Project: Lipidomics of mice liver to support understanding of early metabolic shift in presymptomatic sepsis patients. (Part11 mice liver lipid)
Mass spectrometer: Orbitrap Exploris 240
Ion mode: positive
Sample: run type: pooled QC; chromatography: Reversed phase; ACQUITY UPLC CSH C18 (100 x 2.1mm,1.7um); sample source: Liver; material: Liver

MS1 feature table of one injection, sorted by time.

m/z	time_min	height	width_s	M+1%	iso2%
1403.242	14.04	4.9e5	8	-	-
1344.244	14.04	4.4e5	8	-	-
925.272	14.04	3.8e5	9	-	-
1103.319	14.05	3.9e6	5	88	-
966.225	14.05	2.8e6	4	94	93
1106.316	14.05	1.3e6	5	52	-
709.515	14.05	7.8e5	12	-	-
1297.284	14.05	4.1e5	3	-	-
1479.243	14.07	1.8e6	10	67	-
1476.244	14.07	1.3e6	10	-	-
1022.289	14.07	5.3e5	3	92	-
1482.240	14.07	4.4e5	10	-	-
1429.240	14.08	5.6e5	9	-	-
1133.275	14.08	5.6e5	10	-	-
300.145	14.08	5.3e5	10	-	-
1132.273	14.08	4.8e5	8	-	-
723.532	14.09	6.9e5	11	-	-
269.226	14.09	5.4e5	3	-	-
1461.212	14.09	4.6e5	7	128	95
964.253	14.09	4.4e5	3	-	-
634.613	14.10	3.3e6	3	44	-
656.595	14.10	2.1e6	5	46	-
1143.267	14.10	1.4e6	5	-	-
1142.260	14.10	1.0e6	6	-	-
1297.354	14.10	8.2e5	3	-	-
701.410	14.10	5.1e5	11	-	-
1158.289	14.11	3.9e6	4	103	110
1250.226	14.11	1.7e6	6	123	-
1141.211	14.11	1.5e6	5	-	-
1137.172	14.11	1.4e6	4	112	68
1420.277	14.11	9.7e5	8	-	-
616.603	14.11	9.2e5	4	56	-
1100.217	14.11	8.9e5	8	77	54
707.703	14.11	8.9e5	4	-	-
1299.347	14.11	7.7e5	3	100	-
1118.366	14.11	7.0e5	3	-	-
750.558	14.11	6.9e5	11	57	-
982.251	14.11	6.6e5	3	-	-
984.245	14.11	6.3e5	3	-	-
1373.267	14.11	5.5e5	6	-	-
1353.244	14.11	5.1e5	7	-	-
1125.194	14.11	4.3e5	5	-	-
1009.166	14.11	3.8e5	5	-	-
648.629	14.11	3.8e5	5	-	-
1402.241	14.11	3.6e5	9	-	-
1190.309	14.12	3.2e6	4	106	103
1262.356	14.12	2.0e6	3	125	-
722.528	14.12	1.3e6	12	-	-
1140.213	14.12	1.1e6	5	-	-
1052.371	14.12	1.1e6	3	92	83
1250.338	14.12	8.8e5	3	-	-
1155.184	14.12	8.1e5	5	112	104
1213.264	14.12	6.4e5	5	-	-
389.397	14.12	5.9e5	11	-	-
1228.222	14.12	5.9e5	3	104	-
1307.292	14.12	5.2e5	4	-	-
590.587	14.12	5.2e5	3	-	-
1024.340	14.13	1.8e6	3	101	79
708.512	14.13	1.7e6	12	-	-
608.598	14.13	1.1e6	3	44	-
1038.354	14.13	9.2e5	3	87	-
630.579	14.13	7.3e5	4	-	-
1202.225	14.14	2.5e6	3	114	-
1222.255	14.14	1.8e6	3	58	-
1354.252	14.14	1.6e6	9	112	-
1233.376	14.14	1.3e6	8	73	-
685.436	14.14	1.2e6	13	-	-
1296.279	14.14	1.1e6	3	-	-
1162.182	14.14	6.8e5	3	70	-
1070.132	14.14	5.8e5	3	101	-
1352.244	14.14	4.2e5	6	-	-
820.663	14.14	4.2e5	3	-	-
1206.230	14.15	5.3e6	5	-	-
1324.322	14.15	3.7e6	13	-	-
1182.416	14.15	2.6e6	3	104	97
770.258	14.15	1.3e6	3	72	60
983.298	14.15	9.7e5	6	-	-
1252.332	14.15	6.9e5	5	117	-
1289.187	14.15	5.5e5	5	74	-
1334.215	14.15	5.2e5	9	-	-
1347.155	14.15	5.0e5	4	122	-
371.240	14.15	3.7e5	8	-	-
1224.306	14.16	4.5e6	3	-	-
888.303	14.16	2.1e6	3	72	83
548.504	14.16	8.7e5	11	-	-
1273.254	14.16	8.7e5	6	-	-
1445.382	14.17	1.4e6	2	93	104
764.574	14.17	7.8e5	17	-	-
758.258	14.19	2.1e6	3	63	-
1281.365	14.20	4.6e6	8	79	59
1335.394	14.20	2.8e6	5	-	-
1295.104	14.20	2.7e6	3	125	-
1320.382	14.20	2.7e6	3	130	-
323.597	14.20	1.6e6	4	-	-
324.346	14.20	1.4e6	4	-	-
1305.342	14.20	1.3e6	3	-	-
429.089	14.20	1.3e6	5	-	-
324.335	14.20	1.2e6	3	-	-
324.085	14.20	1.2e6	5	-	-
445.120	14.20	1.2e6	5	-	-
